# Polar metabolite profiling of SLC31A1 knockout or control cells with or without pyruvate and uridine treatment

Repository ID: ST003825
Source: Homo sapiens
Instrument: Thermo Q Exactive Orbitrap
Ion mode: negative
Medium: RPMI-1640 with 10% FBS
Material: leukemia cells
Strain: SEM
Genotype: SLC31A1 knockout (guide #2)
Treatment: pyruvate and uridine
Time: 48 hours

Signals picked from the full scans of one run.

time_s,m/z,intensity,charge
291,197.481,1.9e6,-
293,394.924,1.1e7,-
293,395.036,4.1e6,-
293,258.019,3.0e6,-
293,257.937,2.6e6,-
293,395.914,2.3e6,-
293,350.976,1.4e8,-
293,122.991,6.0e7,-
293,257.967,2.0e7,-
293,199.983,6.3e6,-
293,306.967,4.7e6,-
294,259.984,2.7e8,-
294,152.989,2.0e8,1
294,275.980,5.1e7,-
294,231.982,2.6e7,-
294,227.005,1.6e7,-
294,139.985,3.2e6,-
296,395.051,3.1e6,-
296,794.940,7.3e6,1
296,212.984,5.9e6,-
296,226.009,4.5e6,-
296,87.996,4.3e6,-
296,258.086,3.8e6,-
296,153.988,3.0e6,-
296,258.098,2.9e6,-
296,395.164,2.8e6,-
297,394.944,1.7e7,-
297,205.987,1.2e7,-
297,257.963,9.2e6,-
297,394.931,8.0e6,-
297,94.996,5.0e6,-
297,111.994,2.7e6,-
297,229.998,2.1e6,-
297,286.971,1.7e6,-
297,88.107,1.6e6,-
298,398.958,5.3e6,-
298,307.023,2.8e6,-
298,396.022,2.0e6,-
299,153.997,3.8e8,1
299,198.990,9.1e6,-
299,151.981,8.1e6,-
299,259.970,3.3e6,-
299,139.023,3.1e6,-
299,126.968,1.8e6,-
300,304.978,6.5e6,-
300,277.991,3.9e6,-
300,257.945,3.4e6,-
300,306.986,5.6e8,-
300,790.942,2.8e8,1
300,87.885,1.4e7,-
300,98.743,4.7e6,-
300,87.884,4.3e6,-
300,200.984,2.5e6,-
301,394.965,2.2e9,1
301,260.992,3.3e7,-
301,258.010,8.8e6,-
301,395.172,4.9e6,-
301,262.988,3.8e6,-
301,278.983,3.3e6,-
302,308.981,5.1e7,-
302,153.992,1.2e7,-
302,277.975,5.4e6,-
302,106.996,4.8e6,-
302,156.001,1.9e6,-
303,257.938,1.9e6,-
303,307.989,6.9e7,1
303,230.990,3.4e7,-
303,276.988,3.2e7,-
303,139.989,2.1e7,-
303,394.939,1.7e7,-
303,394.762,4.6e6,-
304,307.015,1.9e6,-
305,230.982,8.7e6,-
305,258.000,8.1e6,-
305,301.011,6.8e6,1
305,257.874,6.0e6,-
305,395.000,5.9e6,-
305,215.995,5.6e6,-
305,321.985,3.1e6,-
305,111.994,2.0e6,-
306,394.880,2.5e6,-
306,243.989,1.9e6,-
306,242.982,1.7e7,-
306,257.993,1.7e7,1
306,153.993,9.2e6,-
306,106.996,4.6e6,-
307,395.008,9.2e6,-
308,257.996,2.1e7,1
308,394.992,1.4e7,-
308,256.973,5.1e6,-
308,154.963,4.9e6,-
308,261.995,4.8e6,-
308,168.046,2.3e6,-
308,112.987,2.0e6,-
308,139.029,1.6e6,-
309,258.010,7.8e6,-
309,395.050,3.0e6,-
309,245.982,8.4e6,-
309,258.092,6.9e6,-
309,275.972,6.3e6,-
309,214.987,4.3e6,-
309,257.867,4.3e6,-
309,307.004,4.0e6,-
309,394.748,3.6e6,-
309,189.992,3.1e6,-
309,108.003,2.0e6,-
309,178.987,1.9e6,-
309,189.979,1.7e6,-
309,235.977,1.6e6,-
311,198.002,3.3e6,-
312,395.173,4.3e6,-
312,138.020,3.2e7,-
312,140.982,1.6e7,-
312,352.971,1.3e7,1
312,153.993,1.1e7,-
312,217.987,6.6e6,-
312,306.967,4.1e6,-
312,164.018,3.4e6,-
312,394.765,2.9e6,-
312,302.015,1.8e6,-
312,200.984,1.7e6,-
312,228.997,1.6e6,-
314,259.970,3.3e6,-
314,175.486,2.6e6,-
315,257.936,2.2e6,-
315,394.758,3.8e6,-
315,234.970,2.3e6,-
315,138.968,1.7e6,-
317,106.996,5.4e6,-
317,153.989,2.1e6,-
317,243.985,2.0e6,-
318,257.959,7.7e6,-
318,258.010,7.0e6,-
318,395.179,3.1e6,-
318,215.987,2.5e6,-
318,189.979,1.8e6,-
320,153.993,7.6e6,-
320,258.087,3.5e6,-
320,258.999,2.4e6,-
320,307.000,1.9e6,-
321,228.013,2.1e7,1
321,395.168,2.6e6,-
321,198.015,3.8e6,-
321,306.967,2.7e6,-
321,394.750,2.3e6,-
321,245.015,2.2e6,-
322,269.039,5.8e6,-
323,275.013,1.4e7,1
323,362.993,1.1e7,1
323,272.002,4.8e6,-
323,758.971,4.3e6,-
323,197.481,1.8e6,-
324,130.087,3.2e6,-
325,80.965,3.1e6,-
325,395.175,2.5e6,-
327,258.010,3.9e6,-
327,153.992,4.3e6,-
331,153.993,3.1e6,-
331,257.871,2.8e6,-
331,364.991,2.6e6,-
331,258.088,2.0e6,-
333,106.996,2.4e6,-
337,258.010,3.4e6,-
337,395.035,2.0e6,-
337,394.755,2.3e6,-
339,154.985,2.3e6,-
340,395.172,1.7e6,1
340,258.091,1.6e6,-
342,94.981,2.2e6,-
343,394.987,3.2e6,-
343,141.019,1.6e6,-
345,177.041,3.3e6,-
345,137.105,1.7e6,-
346,130.087,3.2e6,-
346,147.030,2.0e6,-
348,129.019,9.5e6,-
348,151.981,1.9e6,-
349,112.988,2.6e6,-
349,154.985,1.7e6,-
351,111.009,3.1e6,-
352,89.024,2.2e7,-
352,145.014,1.7e6,-
354,99.009,4.1e6,-
354,191.020,2.7e6,-
354,190.036,2.3e6,-
354,153.993,1.8e6,-
355,112.988,2.8e6,-
356,142.999,4.3e6,-
356,233.030,3.6e6,-
358,89.024,2.3e7,-
364,426.938,1.1e7,1
374,123.999,2.2e6,-
376,138.986,4.4e7,-
377,395.948,2.1e6,-
377,153.992,1.8e6,-
379,110.991,4.6e6,-
382,138.986,4.7e7,1
382,153.992,2.1e6,-
383,394.987,3.1e6,-
383,154.984,1.5e6,-
